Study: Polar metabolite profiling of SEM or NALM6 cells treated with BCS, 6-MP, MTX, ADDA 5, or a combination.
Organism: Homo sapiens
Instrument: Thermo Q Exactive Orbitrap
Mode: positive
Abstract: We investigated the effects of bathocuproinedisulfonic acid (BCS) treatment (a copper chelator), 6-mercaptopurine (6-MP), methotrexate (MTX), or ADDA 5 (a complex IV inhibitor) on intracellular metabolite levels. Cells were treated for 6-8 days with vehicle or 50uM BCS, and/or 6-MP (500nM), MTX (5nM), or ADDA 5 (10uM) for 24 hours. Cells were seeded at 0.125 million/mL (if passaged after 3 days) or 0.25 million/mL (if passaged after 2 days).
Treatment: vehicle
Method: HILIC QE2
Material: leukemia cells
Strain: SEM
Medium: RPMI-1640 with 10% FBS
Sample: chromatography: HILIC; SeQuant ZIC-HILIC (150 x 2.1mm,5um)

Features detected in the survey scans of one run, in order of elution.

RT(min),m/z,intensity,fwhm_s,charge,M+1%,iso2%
3.23,140.071,6.1e5,18,-,-,-
3.23,199.071,2.0e5,29,-,-,-
3.26,498.880,2.9e5,38,-,-,-
3.26,166.090,2.7e5,32,-,-,-
3.26,283.056,1.8e5,22,-,-,-
3.26,349.096,1.4e5,9,-,-,-
3.28,414.114,3.7e5,19,-,-,-
3.28,215.074,1.7e5,25,-,-,-
3.31,547.059,1.0e6,38,1,29,-
3.31,126.055,1.0e6,29,-,-,-
3.31,198.076,2.2e5,38,-,-,-
3.31,465.075,1.7e5,13,-,-,-
3.33,159.076,1.1e6,55,-,-,-
3.33,327.118,9.5e5,50,1,17,-
3.33,341.117,6.8e5,37,-,-,-
3.33,196.108,5.9e5,23,-,-,-
3.33,140.082,4.8e5,7,-,-,-
3.33,303.071,3.9e5,12,-,-,-
3.33,311.074,3.7e5,20,-,-,-
3.33,157.170,3.6e5,47,-,-,-
3.33,285.108,3.6e5,82,-,-,-
3.33,254.113,3.4e5,25,-,-,-
3.33,308.124,3.4e5,28,-,-,-
3.33,224.103,3.1e5,48,-,-,-
3.33,166.105,3.0e5,26,-,-,-
3.33,284.124,2.6e5,45,-,-,-
3.33,626.013,2.6e5,22,-,-,-
3.33,158.081,2.5e5,77,-,-,-
3.33,288.119,2.3e5,10,-,-,-
3.33,245.113,2.1e5,21,-,-,-
3.33,204.123,2.0e5,34,-,-,-
3.33,350.059,1.8e5,20,-,-,-
3.33,338.134,1.7e5,35,-,-,-
3.33,160.087,1.6e5,13,-,-,-
3.33,370.124,1.5e5,32,-,-,-
3.33,278.145,1.5e5,29,-,-,-
3.33,202.180,1.4e5,13,-,-,-
3.33,247.088,1.3e5,28,-,-,-
3.36,289.091,1.1e6,19,-,-,-
3.36,185.099,5.0e5,25,-,-,-
3.36,316.066,3.9e5,42,-,-,-
3.36,330.101,1.8e5,20,-,-,-
3.36,501.135,1.6e5,20,-,-,-
3.36,433.331,1.5e5,16,-,-,-
3.36,200.184,1.3e5,15,-,-,-
3.38,443.093,6.8e5,31,1,22,-
3.38,97.076,2.6e5,10,-,-,-
3.38,170.093,2.6e5,38,-,-,-
3.38,84.509,1.9e5,29,-,-,-
3.38,108.044,1.8e5,12,-,-,-
3.38,200.092,1.6e5,16,-,-,-
3.38,337.049,1.4e5,9,-,-,-
3.38,169.086,1.3e5,13,-,-,-
3.40,185.106,2.1e5,15,-,-,-
3.40,284.294,1.8e5,20,-,-,-
3.40,122.079,1.7e5,26,-,-,-
3.40,161.096,1.6e5,17,-,-,-
3.40,770.600,1.1e5,9,-,-,-
3.43,185.101,1.0e6,23,-,-,-
3.43,343.129,8.4e5,15,1,20,-
3.43,184.084,4.3e5,29,-,-,-
3.43,253.104,3.8e5,78,-,-,-
3.43,226.119,2.9e5,38,-,-,-
3.43,483.908,2.8e5,39,-,-,-
3.43,187.071,2.7e5,28,-,-,-
3.43,172.141,2.1e5,20,-,-,-
3.43,228.087,1.9e5,19,-,-,-
3.43,123.100,1.8e5,73,-,-,-
3.43,265.082,1.6e5,32,-,-,-
3.45,311.087,6.4e5,19,-,-,-
3.45,211.088,5.3e5,20,-,-,-
3.45,287.123,3.8e5,68,-,-,-
3.45,522.027,3.1e5,51,-,-,-
3.45,154.074,2.9e5,22,-,-,-
3.45,354.129,2.6e5,41,-,-,-
3.45,484.901,2.3e5,35,-,-,-
3.45,190.107,1.8e5,20,-,-,-
3.45,472.915,1.7e5,9,-,-,-
3.45,481.941,1.6e5,9,-,-,-
3.45,331.113,1.6e5,13,-,-,-
3.45,372.116,1.6e5,13,-,-,-
3.45,357.093,1.4e5,17,-,-,-
3.45,234.077,1.2e5,17,-,-,-
3.48,186.089,1.2e6,19,-,-,-
3.48,142.050,9.4e5,29,-,-,-
3.48,169.061,4.9e5,20,-,-,-
3.48,411.096,4.7e5,33,-,-,-
3.48,328.077,2.7e5,32,-,-,-
3.48,229.118,1.7e5,26,-,-,-
3.48,328.063,1.5e5,10,-,-,-
3.48,211.169,1.4e5,15,-,-,-
3.50,482.905,1.2e6,44,-,-,-
3.50,594.042,8.4e5,23,1,23,-
3.50,377.163,5.1e5,16,-,-,-
3.50,289.065,3.3e5,16,-,-,-
3.50,222.097,2.9e5,26,-,-,-
3.50,242.113,2.8e5,25,-,-,-
3.50,139.039,2.0e5,7,-,-,-
3.50,168.079,1.9e5,19,-,-,-
3.50,245.065,1.8e5,14,-,-,-
3.50,210.092,1.6e5,14,-,-,-
3.50,168.104,1.5e5,20,-,-,-
3.50,285.071,1.3e5,7,-,-,-
3.50,122.060,1.3e5,22,-,-,-
3.50,128.107,1.3e5,10,-,-,-
3.53,152.071,1.1e6,16,-,-,-
3.53,910.849,6.0e5,20,1,47,48
3.53,185.081,4.8e5,19,-,-,-
3.53,192.082,4.3e5,16,-,-,-
3.53,470.032,4.0e5,71,-,-,-
3.53,206.066,2.6e5,26,-,-,-
3.53,394.124,2.2e5,49,-,-,-
3.53,344.097,1.8e5,25,-,-,-
3.53,354.082,1.7e5,10,-,-,-
3.53,324.119,1.6e5,54,-,-,-
3.53,385.048,1.6e5,17,-,-,-
3.53,482.158,1.4e5,6,-,-,-
3.53,342.131,1.4e5,38,-,-,-
3.53,772.584,1.4e5,14,-,-,-
3.55,144.066,6.4e5,28,-,-,-
3.55,235.069,4.4e5,13,-,-,-
3.55,200.103,3.6e5,17,-,-,-
3.55,100.039,3.3e5,17,-,-,-
3.55,381.090,3.2e5,17,-,-,-
3.55,182.093,2.8e5,26,-,-,-
3.55,318.082,2.3e5,28,-,-,-
3.55,326.134,2.2e5,47,-,-,-
3.55,136.063,1.9e5,6,-,-,-
3.55,280.100,1.5e5,20,-,-,-
3.55,768.985,1.5e5,17,-,-,-
3.55,175.123,1.4e5,17,-,-,-
3.55,502.244,1.3e5,13,-,-,-
3.55,900.858,1.2e5,12,-,-,-
3.57,184.061,1.1e6,17,-,-,-
3.57,548.010,3.1e5,26,-,-,-
3.57,134.060,2.9e5,17,-,-,-
3.57,289.074,2.9e5,14,-,-,-
3.57,906.896,2.0e5,23,-,-,-
3.57,157.097,1.4e5,14,-,-,-
3.60,113.074,5.4e5,13,-,-,-
3.60,113.067,4.7e5,9,-,-,-
3.60,434.101,3.6e5,22,-,-,-
3.60,468.904,2.6e5,28,-,-,-
3.60,128.071,2.3e5,80,-,-,-
3.60,271.045,2.1e5,20,-,-,-
3.60,107.060,1.8e5,43,-,-,-
3.60,270.061,1.7e5,32,-,-,-
3.60,187.060,1.3e5,12,-,-,-
3.60,172.133,1.3e5,27,-,-,-
3.60,532.015,1.1e5,10,-,-,-
3.62,323.104,7.3e5,13,-,-,-
3.62,156.077,7.2e5,16,-,-,-
3.62,880.874,5.1e5,16,1,39,-
3.62,196.080,4.9e5,45,-,-,-
3.62,121.040,2.9e5,20,-,-,-
3.62,467.910,2.6e5,23,-,-,-
3.62,174.103,2.5e5,27,-,-,-
3.62,342.101,2.4e5,23,-,-,-
3.62,345.069,2.2e5,14,-,-,-
3.62,907.890,2.2e5,26,-,-,-
3.62,254.077,2.1e5,23,-,-,-
3.62,453.161,2.0e5,46,-,-,-
3.62,178.069,1.8e5,30,-,-,-
3.62,284.294,1.7e5,9,-,-,-
3.65,905.894,5.8e5,26,-,-,-
3.65,114.068,5.1e5,17,-,-,-
3.65,480.949,3.5e5,61,-,-,-
3.65,395.089,2.7e5,13,-,-,-
3.65,268.050,2.4e5,9,-,-,-
3.65,163.112,1.3e5,13,-,-,-
3.67,131.034,1.2e6,14,-,-,-
3.67,315.118,4.8e5,81,-,-,-
3.67,150.103,2.5e5,25,-,-,-
3.67,138.066,2.5e5,13,-,-,-
3.67,491.104,1.8e5,28,-,-,-
3.67,351.099,1.6e5,6,-,-,-
3.67,289.103,1.6e5,32,-,-,-
3.67,350.157,1.2e5,10,-,-,-
3.69,269.046,8.4e5,13,-,-,-
3.69,150.055,4.6e5,32,-,-,-
3.69,685.019,3.5e5,27,-,-,-
3.69,273.108,2.0e5,96,-,-,-
3.69,356.117,1.6e5,10,-,-,-
3.69,543.111,1.3e5,16,-,-,-
3.72,846.904,5.9e5,25,1,45,31
3.72,262.092,4.0e5,55,-,-,-
3.72,235.007,3.5e5,19,-,-,-
3.72,442.912,2.9e5,43,-,-,-
3.72,336.326,1.6e5,23,-,-,-
3.72,116.071,1.5e5,14,-,-,-
3.72,223.071,1.4e5,20,-,-,-
3.72,122.060,1.4e5,20,-,-,-
3.72,525.100,1.4e5,16,-,-,-
3.72,815.633,1.3e5,9,-,-,-
3.74,214.090,1.0e6,75,-,-,-
3.74,115.039,3.5e5,17,-,-,-
3.74,109.076,2.2e5,26,-,-,-
3.74,523.956,1.9e5,29,-,-,-
3.74,254.085,1.5e5,19,-,-,-
3.74,136.063,1.4e5,9,-,-,-
3.74,126.074,1.4e5,19,-,-,-
3.74,157.030,1.4e5,10,-,-,-
3.74,240.087,1.3e5,20,-,-,-
3.77,446.004,6.6e5,62,-,-,-
3.77,382.070,5.7e5,45,-,-,-
3.77,199.027,2.4e5,20,-,-,-
3.77,445.927,2.0e5,16,-,-,-
3.77,326.106,1.6e5,22,-,-,-
3.77,358.368,1.3e5,26,-,-,-
3.77,341.117,1.3e5,14,-,-,-
3.79,162.076,9.4e5,48,-,-,-
3.79,153.066,7.7e5,55,-,-,-
3.79,133.076,7.2e5,14,-,-,-
3.79,369.092,3.5e5,71,-,-,-
3.79,241.150,1.8e5,45,-,-,-
3.79,310.103,1.6e5,13,-,-,-
3.79,396.140,1.5e5,17,-,-,-
3.79,422.977,1.4e5,39,-,-,-
3.82,411.944,7.4e5,69,-,-,-
3.82,258.061,4.0e5,48,-,-,-
3.82,431.093,2.5e5,40,-,-,-
3.82,136.039,1.6e5,17,-,-,-
3.82,664.456,1.6e5,22,-,-,-
3.82,322.103,1.5e5,30,-,-,-
3.82,193.159,1.5e5,14,-,-,-
3.82,877.915,1.3e5,9,-,-,-
3.82,362.157,1.3e5,17,-,-,-
3.84,449.981,2.7e5,20,-,-,-
3.84,172.080,2.1e5,27,-,-,-
3.84,200.184,1.5e5,27,-,-,-
3.84,299.124,1.4e5,25,-,-,-
3.84,370.124,1.3e5,16,-,-,-
3.84,275.076,1.2e5,12,-,-,-
3.86,359.054,7.4e5,19,-,-,-
3.86,306.006,6.0e5,25,-,-,-
3.86,255.098,4.6e5,40,-,-,-
3.86,234.134,2.9e5,58,-,-,-
3.86,272.088,2.6e5,23,-,-,-
3.86,337.049,2.3e5,23,-,-,-
3.86,364.009,1.9e5,14,-,-,-
3.86,312.017,1.7e5,16,-,-,-
3.86,228.087,1.4e5,16,-,-,-
3.89,446.010,9.1e5,65,-,-,-
3.89,270.315,2.2e5,61,-,-,-
3.89,72.044,1.3e5,87,-,-,-
3.89,212.165,1.2e5,14,-,-,-
3.89,175.148,1.1e5,13,-,-,-
3.91,178.050,2.7e5,30,-,-,-
3.91,399.103,2.6e5,52,-,-,-
3.91,265.062,1.9e5,45,-,-,-
3.91,191.164,1.7e5,20,-,-,-
3.94,257.054,2.4e5,7,-,-,-
3.94,295.092,2.0e5,29,-,-,-
3.94,216.100,1.8e5,46,-,-,-
3.94,160.060,1.8e5,35,-,-,-
3.94,328.113,1.6e5,29,-,-,-
3.94,413.082,1.5e5,45,-,-,-
3.94,471.123,1.3e5,9,-,-,-
3.94,89.996,1.3e5,13,-,-,-
3.94,344.099,1.2e5,29,-,-,-
3.96,246.061,9.6e5,42,-,-,-
3.96,187.096,1.3e5,9,-,-,-
3.98,252.107,5.5e5,22,-,-,-
3.98,140.034,5.4e5,20,-,-,-
3.98,188.092,3.9e5,64,-,-,-
3.98,455.120,3.2e5,25,-,-,-
3.98,481.942,1.6e5,32,-,-,-
3.98,416.101,1.6e5,35,-,-,-
3.98,147.080,1.2e5,12,-,-,-
3.98,228.232,1.1e5,13,-,-,-
3.98,170.069,1.0e5,43,-,-,-
4.01,445.945,1.1e6,65,-,-,-
4.01,445.952,8.3e5,64,-,-,-
4.01,154.050,7.9e5,22,-,-,-
4.01,231.069,2.5e5,16,-,-,-
4.01,343.031,2.3e5,20,-,-,-
4.01,176.092,2.2e5,52,-,-,-
4.01,388.087,2.0e5,16,-,-,-
4.01,284.294,1.7e5,74,-,-,-
4.01,198.076,1.6e5,32,-,-,-
4.01,343.092,1.6e5,20,-,-,-
4.01,355.989,1.6e5,12,-,-,-
4.01,433.330,1.5e5,25,-,-,-
4.01,430.948,1.1e5,12,-,-,-
4.01,191.082,9.6e4,7,-,-,-
4.03,184.072,9.9e5,16,-,-,-
4.03,138.055,7.0e5,33,-,-,-
4.03,270.096,5.4e5,16,-,-,-
4.03,168.089,2.4e5,49,-,-,-
4.03,532.015,2.3e5,29,-,-,-
4.03,108.068,1.7e5,69,-,-,-
4.06,841.948,1.3e6,55,1,39,28
4.06,449.968,7.5e5,56,1,22,-
4.06,428.951,5.7e5,49,-,-,-
4.06,89.997,3.2e5,12,-,-,-
4.06,447.941,1.6e5,35,-,-,-
4.06,258.108,1.2e5,16,-,-,-
4.06,157.069,1.1e5,19,-,-,-
4.08,139.050,1.2e6,36,-,-,-
4.08,86.060,6.3e5,22,-,-,-
4.08,345.118,5.9e5,32,-,-,-
4.08,111.493,2.4e5,68,-,-,-
4.08,319.038,1.6e5,9,-,-,-
4.08,207.076,1.3e5,13,-,-,-
4.08,241.099,1.2e5,16,-,-,-
4.08,113.073,1.2e5,12,-,-,-
4.08,312.115,1.0e5,17,-,-,-
4.10,150.113,3.7e5,17,-,-,-
4.10,81.045,2.7e5,25,-,-,-
4.10,298.103,2.1e5,35,-,-,-
4.10,99.055,1.7e5,17,-,-,-
4.10,784.582,1.5e5,17,-,-,-
4.10,290.240,1.2e5,40,-,-,-
4.10,226.071,9.6e4,10,-,-,-
4.13,157.097,1.3e6,29,-,-,-
4.13,133.076,1.2e6,51,-,-,-
4.13,257.065,9.7e5,61,-,-,-
4.13,124.087,7.0e5,10,-,-,-
4.13,816.931,6.7e5,175,-,-,-
4.13,232.154,6.5e5,6,-,-,-
4.13,366.075,6.4e5,6,-,-,-
4.13,155.045,5.2e5,29,-,-,-
4.13,136.087,4.4e5,10,-,-,-
4.13,227.066,3.9e5,7,-,-,-
4.13,233.113,3.7e5,23,-,-,-
4.13,214.119,2.8e5,27,-,-,-
4.13,348.064,2.5e5,12,-,-,-
4.13,474.009,2.2e5,53,-,-,-
4.13,202.108,2.1e5,71,-,-,-
4.13,148.087,2.0e5,14,-,-,-
4.13,190.108,1.8e5,38,-,-,-
4.13,242.114,1.6e5,16,-,-,-
4.13,369.110,1.5e5,26,-,-,-
4.13,187.108,1.5e5,26,-,-,-
4.13,140.071,1.3e5,13,-,-,-
4.13,90.547,1.2e5,38,-,-,-
4.13,254.113,1.2e5,20,-,-,-
4.13,240.087,1.1e5,6,-,-,-
4.15,412.936,6.1e5,61,1,16,-
4.15,302.106,4.7e5,27,-,-,-
4.15,257.099,2.9e5,29,-,-,-
4.15,446.028,2.3e5,7,-,-,-
4.15,187.080,1.7e5,33,-,-,-
4.15,365.091,1.2e5,29,-,-,-
4.15,105.074,1.2e5,22,-,-,-
4.15,247.088,1.1e5,13,-,-,-
4.18,215.066,7.7e5,45,-,-,-
4.18,164.055,5.3e5,16,-,-,-
4.18,356.108,1.7e5,51,-,-,-
4.18,403.305,1.1e5,27,-,-,-
4.18,128.107,1.0e5,9,-,-,-
4.20,257.091,1.0e6,55,-,-,-
4.20,815.936,8.6e5,177,-,-,-
4.20,112.039,4.4e5,29,-,-,-
4.20,146.045,4.1e5,13,-,-,-
4.20,345.129,1.6e5,32,-,-,-
4.20,90.108,1.1e5,14,-,-,-
4.22,257.058,5.0e5,53,-,-,-
4.22,237.087,4.3e5,20,-,-,-
4.22,257.103,2.2e5,32,-,-,-
4.22,266.066,1.6e5,32,-,-,-
4.22,420.318,1.6e5,83,-,-,-
4.22,536.166,1.4e5,71,-,-,-
4.22,144.079,1.3e5,19,-,-,-
4.25,137.059,3.2e5,17,-,-,-
4.25,445.927,1.9e5,16,-,-,-
4.25,219.057,1.6e5,69,-,-,-
4.25,191.066,1.2e5,55,-,-,-
4.25,167.085,1.2e5,12,-,-,-
4.27,285.054,6.0e5,27,-,-,-
4.27,303.071,5.0e5,23,-,-,-
4.27,187.071,4.1e5,29,-,-,-
4.27,147.080,1.1e5,13,-,-,-
4.27,214.085,1.1e5,9,-,-,-
4.27,193.159,1.0e5,9,-,-,-
4.30,156.085,2.1e5,13,-,-,-
4.30,259.129,1.7e5,46,-,-,-
4.30,396.961,1.6e5,55,-,-,-
4.30,123.092,1.6e5,20,-,-,-
4.30,290.123,1.3e5,25,-,-,-
4.30,131.060,1.2e5,10,-,-,-
4.32,258.074,1.1e6,62,-,-,-
4.32,257.095,4.8e5,40,-,-,-
4.32,127.032,1.6e5,14,-,-,-
4.32,540.039,1.5e5,30,-,-,-
4.32,502.004,1.4e5,20,-,-,-
4.32,181.061,1.1e5,93,-,-,-
4.34,257.062,1.1e6,62,-,-,-
4.34,257.088,7.3e5,14,-,-,-
4.34,74.060,7.2e5,22,-,-,-
4.34,252.098,2.4e5,20,-,-,-
4.34,218.139,2.2e5,25,-,-,-
4.34,251.103,1.7e5,35,-,-,-
4.34,164.082,1.6e5,17,-,-,-
4.34,267.061,1.3e5,77,-,-,-
4.34,388.087,9.1e4,12,-,-,-
4.37,217.082,7.6e5,22,-,-,-
4.37,260.084,2.7e5,56,-,-,-
4.37,167.045,1.9e5,19,-,-,-
4.37,137.035,1.5e5,23,-,-,-
